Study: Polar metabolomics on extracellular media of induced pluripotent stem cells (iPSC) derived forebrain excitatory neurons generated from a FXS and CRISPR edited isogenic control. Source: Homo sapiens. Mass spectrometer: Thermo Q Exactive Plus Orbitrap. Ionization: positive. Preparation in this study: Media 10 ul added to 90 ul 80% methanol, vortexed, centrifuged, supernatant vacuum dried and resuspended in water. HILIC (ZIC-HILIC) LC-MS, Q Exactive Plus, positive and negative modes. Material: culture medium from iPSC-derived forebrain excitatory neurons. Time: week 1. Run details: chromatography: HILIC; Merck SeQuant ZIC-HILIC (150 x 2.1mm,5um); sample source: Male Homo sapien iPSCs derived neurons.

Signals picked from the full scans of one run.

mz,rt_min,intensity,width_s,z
180.129,7.70,2.6e4,14,-
156.984,7.72,3.2e5,22,-
162.076,7.72,1.7e5,15,-
252.108,7.72,1.5e5,12,-
183.086,7.72,1.1e5,10,-
158.981,7.72,1.0e5,22,-
340.047,7.72,6.9e4,13,-
138.055,7.72,4.1e4,16,-
227.102,7.72,4.1e4,19,-
238.180,7.72,3.3e4,17,-
381.129,7.74,4.0e5,10,1
284.134,7.74,1.2e5,22,-
365.207,7.74,9.1e4,62,-
196.097,7.74,8.8e4,20,-
313.175,7.74,8.3e4,72,-
128.107,7.74,7.3e4,49,-
241.032,7.74,7.2e4,9,-
180.077,7.74,2.3e4,9,-
347.094,7.77,1.4e5,12,-
134.081,7.77,7.4e4,42,-
158.118,7.77,6.0e4,58,-
166.134,7.77,5.6e4,48,-
234.097,7.77,5.1e4,14,-
326.082,7.79,1.5e5,10,-
167.154,7.79,3.5e4,9,-
144.066,7.82,4.2e5,92,-
120.056,7.82,1.9e5,36,-
167.081,7.82,4.7e4,58,-
212.064,7.82,4.4e4,9,-
234.149,7.82,2.9e4,10,-
274.090,7.84,5.5e4,14,-
174.087,7.84,4.8e4,9,-
82.014,7.84,4.6e4,9,-
159.076,7.84,4.4e4,12,-
169.076,7.84,4.3e4,7,-
163.075,7.84,2.9e4,14,-
111.092,7.87,3.9e5,75,-
190.107,7.87,2.4e5,62,-
440.092,7.87,1.2e5,22,-
247.140,7.87,1.1e5,12,-
161.165,7.87,4.3e4,22,-
192.102,7.87,3.7e4,25,-
128.090,7.87,3.7e4,16,-
120.060,7.89,3.7e5,9,-
299.052,7.89,2.2e5,22,-
424.115,7.89,1.4e5,20,1
198.043,7.89,1.3e5,17,-
127.050,7.89,7.1e4,39,-
170.129,7.89,6.5e4,27,-
133.097,7.89,5.4e4,61,-
418.111,7.89,5.1e4,10,-
156.981,7.89,4.6e4,49,-
207.029,7.89,4.3e4,10,-
261.087,7.91,3.4e5,20,-
195.080,7.91,2.1e5,10,-
305.069,7.91,1.9e5,22,-
402.133,7.91,1.6e5,17,1
212.087,7.91,1.4e5,22,-
277.062,7.91,9.7e4,25,-
295.043,7.91,7.4e4,12,-
94.066,7.91,6.7e4,22,-
199.108,7.91,5.9e4,43,-
240.095,7.91,5.4e4,10,-
283.165,7.91,4.9e4,23,-
317.134,7.91,4.0e4,16,-
217.062,7.94,3.1e5,10,-
120.078,7.94,2.1e5,9,-
391.101,7.94,1.7e5,13,-
102.058,7.94,1.5e5,9,-
120.073,7.94,1.4e5,16,-
213.094,7.94,1.3e5,49,-
414.101,7.94,1.1e5,13,-
120.023,7.94,1.1e5,12,-
261.121,7.94,1.0e5,23,-
103.052,7.94,9.6e4,7,-
217.067,7.94,8.4e4,13,-
226.118,7.94,7.6e4,46,-
154.053,7.94,7.0e4,17,-
140.986,7.94,6.8e4,29,-
494.162,7.94,6.3e4,13,-
358.197,7.94,6.1e4,12,-
521.179,7.94,5.9e4,7,-
196.080,7.94,5.6e4,23,-
390.105,7.94,5.4e4,7,-
74.064,7.94,5.1e4,7,-
555.129,7.94,5.0e4,10,-
215.068,7.94,5.0e4,9,-
137.107,7.94,4.7e4,10,-
85.048,7.94,4.2e4,9,-
88.087,7.94,3.7e4,13,-
124.079,7.96,3.4e5,13,-
161.092,7.96,2.5e5,17,-
143.082,7.96,1.7e5,30,-
214.012,7.96,1.6e5,14,-
251.017,7.96,1.6e5,13,-
279.170,7.96,1.4e5,17,-
180.062,7.96,1.4e5,22,-
274.071,7.96,1.3e5,16,-
436.083,7.96,1.0e5,13,-
77.071,7.96,8.5e4,16,-
